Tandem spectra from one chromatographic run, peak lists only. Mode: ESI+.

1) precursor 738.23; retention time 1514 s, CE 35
#m/z (Th)  Height [%]
207.10  16
208.17  9
314.94  2
351.01  11
352.15  8
369.04  100
370.11  78
576.25  2

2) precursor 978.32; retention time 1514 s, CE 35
#m/z (Th)  Height [%]
285.37  12
296.04  18
311.13  17
350.87  17
369.12  93
441.92  6
545.18  18
548.22  21
574.83  10
602.04  6
635.23  8
637.92  11
640.58  34
654.49  24
668.31  16
736.07  33
736.80  100
737.42  14
769.16  9
797.53  37
805.55  14
848.23  12
873.36  8
943.13  22
944.69  40
949.47  18
950.45  15
959.48  15

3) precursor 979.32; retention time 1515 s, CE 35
#m/z (Th)  Height [%]
275.83  31
369.42  28
583.59  30
600.57  19
601.92  34
619.12  42
655.61  72
702.03  74
716.44  71
717.16  21
737.62  39
798.14  26
816.61  12
865.37  16
899.62  19
913.47  100
934.56  93
961.12  40

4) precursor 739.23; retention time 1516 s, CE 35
#m/z (Th)  Height [%]
206.84  7
208.00  15
209.24  7
222.18  2
265.01  3
321.50  5
335.56  3
351.28  5
352.41  12
353.32  11
369.08  82
370.09  100
371.05  80
371.65  3
422.23  5
454.01  2
576.45  4
577.10  5
596.63  8
626.36  6
633.50  2
645.13  3
649.51  4
702.76  7
721.07  6

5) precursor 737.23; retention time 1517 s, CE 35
#m/z (Th)  Height [%]
207.20  13
351.05  12
369.13  100

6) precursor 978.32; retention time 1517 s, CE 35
#m/z (Th)  Height [%]
351.34  11
368.93  28
427.29  22
626.13  10
686.68  47
695.23  31
696.83  58
736.61  100
743.23  11
795.24  28
824.07  30
842.70  7
848.36  21
861.50  50
865.24  7
907.46  44
940.35  24
959.79  14
978.23  53

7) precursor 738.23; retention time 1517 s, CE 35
#m/z (Th)  Height [%]
207.13  13
208.23  5
292.26  2
350.97  10
352.14  12
369.04  100
370.09  83
640.49  4
697.89  2
702.10  4

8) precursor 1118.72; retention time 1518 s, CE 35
#m/z (Th)  Height [%]
665.26  56
682.68  47
799.48  88
902.15  59
979.43  100
1093.23  72
1100.65  23

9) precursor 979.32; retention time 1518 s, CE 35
#m/z (Th)  Height [%]
369.44  18
508.30  42
569.35  14
583.98  20
655.20  5
659.54  10
692.89  9
713.20  46
737.39  32
739.34  23
756.72  5
801.14  14
812.81  100
813.87  13
816.49  12
819.74  88
828.56  19
834.11  33
839.47  35
866.51  13
868.08  20
886.88  16
893.39  76
914.13  49
919.69  18
946.25  48
959.97  22
960.61  26
961.69  31

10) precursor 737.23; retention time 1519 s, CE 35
#m/z (Th)  Height [%]
207.09  12
351.06  12
369.01  100

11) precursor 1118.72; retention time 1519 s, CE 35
#m/z (Th)  Height [%]
665.25  77
670.06  96
811.38  100
956.13  40
1006.62  89

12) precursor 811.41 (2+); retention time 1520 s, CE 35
#m/z (Th)  Height [%]
308.20  2
666.09  11
667.06  2
680.12  47
681.05  6
722.62  12
723.49  2
727.65  4
736.57  100
737.44  15
788.13  19
789.00  2
793.21  6
794.13  4
801.83  4
994.52  4
995.50  2
1065.50  7
1066.47  4
1164.53  14
1165.59  9
1166.66  3
1221.58  6
1222.63  4

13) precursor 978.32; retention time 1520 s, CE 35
#m/z (Th)  Height [%]
329.38  8
370.18  8
387.12  7
465.74  8
553.97  14
633.44  12
671.70  3
727.32  4
736.59  14
740.04  8
761.58  15
815.35  12
816.29  11
858.49  14
869.72  13
877.68  17
929.74  51
934.33  27
945.31  100
949.75  4
959.20  25
960.43  73
961.59  12

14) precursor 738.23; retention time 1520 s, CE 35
#m/z (Th)  Height [%]
207.11  17
208.03  6
277.22  3
315.21  4
332.76  2
351.12  17
352.17  12
369.10  80
370.05  100
459.24  2
575.96  3
596.15  2
597.59  3
720.22  8

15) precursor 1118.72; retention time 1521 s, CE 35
#m/z (Th)  Height [%]
456.22  25
464.51  75
516.33  42
834.42  43
874.67  31
894.18  38
1074.81  100
1075.58  61

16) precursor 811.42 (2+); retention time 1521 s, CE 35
#m/z (Th)  Height [%]
308.27  5
421.36  2
439.29  3
456.21  3
538.29  2
555.32  3
626.44  2
666.05  22
666.97  5
679.81  43
680.49  52
681.70  3
722.64  20
723.59  3
727.30  2
728.08  6
736.31  92
737.01  100
737.95  3
788.15  30
788.93  8
793.19  9
793.90  7
801.77  7
994.44  6
995.44  3
1065.46  11
1066.51  9
1164.50  24
1165.57  16
1166.66  6
1221.60  10
1222.60  7
1223.71  3
1358.63  2

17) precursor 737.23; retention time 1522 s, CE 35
#m/z (Th)  Height [%]
207.16  19
291.10  3
351.21  17
369.02  100

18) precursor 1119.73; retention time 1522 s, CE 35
#m/z (Th)  Height [%]
827.02  30
828.14  57
895.19  20
907.17  100
957.09  19
972.26  5
1009.49  46
1055.29  15

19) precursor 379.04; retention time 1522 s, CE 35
#m/z (Th)  Height [%]
310.01  29
311.05  100

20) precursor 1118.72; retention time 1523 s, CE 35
#m/z (Th)  Height [%]
773.49  19
863.32  29
956.37  100
974.30  51
989.07  31
1006.47  77
1020.14  46

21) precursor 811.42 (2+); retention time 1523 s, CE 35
#m/z (Th)  Height [%]
308.29  3
666.19  13
667.06  6
679.92  31
680.56  35
681.38  4
722.69  14
723.39  3
728.12  4
736.70  100
737.46  29
788.39  23
793.53  10
794.44  2
802.52  2
994.37  2
995.64  2
1065.51  4
1066.48  9
1164.61  15
1165.59  17
1166.65  4
1221.57  4
1222.56  8
1223.67  3

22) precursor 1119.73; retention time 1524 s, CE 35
#m/z (Th)  Height [%]
589.41  21
740.78  18
893.58  17
895.43  20
921.65  30
954.74  28
1005.31  100
1013.05  33

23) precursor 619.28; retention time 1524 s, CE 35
#m/z (Th)  Height [%]
287.23  3
452.27  36
460.32  4
496.09  3
557.08  3
575.23  100
601.17  95

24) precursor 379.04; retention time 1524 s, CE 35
#m/z (Th)  Height [%]
310.08  39
310.98  100

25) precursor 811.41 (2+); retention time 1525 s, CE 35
#m/z (Th)  Height [%]
308.14  4
439.27  3
456.16  2
555.39  2
665.80  7
666.53  14
680.14  72
680.96  12
722.73  18
723.53  4
727.96  5
736.35  59
737.00  100
737.88  3
788.10  26
789.15  9
793.37  10
794.11  5
801.45  3
802.19  4
994.47  4
995.48  3
1065.44  10
1066.56  7
1067.49  2
1164.56  17
1165.57  15
1166.59  6
1221.60  7
1222.59  8

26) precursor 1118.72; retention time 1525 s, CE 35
#m/z (Th)  Height [%]
624.46  46
687.39  35
808.96  30
885.20  55
920.53  33
934.81  36
1065.91  100
1070.48  73

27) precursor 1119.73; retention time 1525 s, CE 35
#m/z (Th)  Height [%]
392.14  8
515.30  35
665.47  13
769.26  14
810.92  99
853.13  14
881.31  64
894.83  32
939.52  100
962.63  11
988.50  46
989.48  46
1024.04  16
1075.75  8
1086.92  44
1099.85  52

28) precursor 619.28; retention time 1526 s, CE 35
#m/z (Th)  Height [%]
452.19  32
460.34  3
496.06  3
575.24  100
601.20  89

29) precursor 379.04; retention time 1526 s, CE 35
#m/z (Th)  Height [%]
309.93  30
310.92  100

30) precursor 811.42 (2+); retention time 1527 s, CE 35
#m/z (Th)  Height [%]
308.20  2
456.14  3
666.17  11
666.91  2
671.64  3
680.14  48
680.93  11
722.38  5
723.12  10
727.61  3
728.30  4
736.74  100
737.54  21
788.31  17
788.95  8
793.52  10
794.50  2
801.81  6
994.45  3
995.49  3
1065.54  5
1066.64  7
1164.56  12
1165.60  14
1166.55  4
1221.54  4
1222.65  5

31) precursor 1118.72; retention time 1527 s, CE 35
#m/z (Th)  Height [%]
534.46  18
662.33  39
665.51  26
798.01  48
867.13  21
938.12  20
956.39  24
1033.03  100
1085.35  85
1100.02  23

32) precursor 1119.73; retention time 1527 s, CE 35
#m/z (Th)  Height [%]
760.32  27
781.14  50
891.76  41
894.16  12
906.92  44
934.57  10
957.49  10
1007.29  55
1028.03  61
1035.56  71
1091.96  50
1101.65  100

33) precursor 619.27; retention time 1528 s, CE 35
#m/z (Th)  Height [%]
287.29  2
452.28  37
460.14  3
496.03  2
575.23  100
601.20  85

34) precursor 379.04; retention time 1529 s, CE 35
#m/z (Th)  Height [%]
310.02  30
311.01  100

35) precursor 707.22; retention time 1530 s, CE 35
#m/z (Th)  Height [%]
207.09  29
321.12  7
339.01  52
351.12  12
369.02  100
595.54  2

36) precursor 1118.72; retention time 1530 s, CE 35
#m/z (Th)  Height [%]
654.48  39
664.94  34
759.51  47
863.17  31
863.83  41
956.37  100
1006.42  33
1038.22  56
1056.01  34

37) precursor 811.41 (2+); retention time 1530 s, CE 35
#m/z (Th)  Height [%]
308.21  3
666.12  13
667.04  2
679.80  19
680.49  31
722.65  11
723.46  3
727.45  4
736.60  100
737.47  20
788.15  16
789.05  6
793.19  5
794.05  4
801.43  2
802.04  4
994.58  3
1065.54  7
1066.53  4
1164.52  12
1165.49  12
1166.53  4
1221.60  6
1222.62  6

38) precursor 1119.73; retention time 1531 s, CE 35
#m/z (Th)  Height [%]
413.48  16
541.54  7
551.44  14
553.94  32
751.18  32
752.28  24
866.07  49
892.57  48
899.05  16
959.52  11
1033.43  13
1060.83  48
1061.70  49
1080.90  100

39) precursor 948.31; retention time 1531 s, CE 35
#m/z (Th)  Height [%]
355.16  5
369.14  18
429.45  11
501.57  3
580.40  6
592.42  29
604.63  4
690.16  15
697.29  23
702.20  5
704.47  9
722.60  27
723.28  8
739.53  30
747.26  7
749.16  81
784.98  10
786.54  8
801.10  15
817.67  26
850.72  10
904.93  13
911.29  9
927.59  10
930.14  100
931.20  9
932.43  17

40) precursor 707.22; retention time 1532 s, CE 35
#m/z (Th)  Height [%]
207.17  30
321.11  6
339.13  53
351.11  14
369.00  100
544.83  2

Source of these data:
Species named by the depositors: Brassica oleracea var. capitata
Mass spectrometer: LTQ-FT (Thermo Fisher Scientific)
Run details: treatment: 6t compost; cultivar: YR Seisyun; organism: Brassica oleracea var. capitata; tissue: leaf
Project: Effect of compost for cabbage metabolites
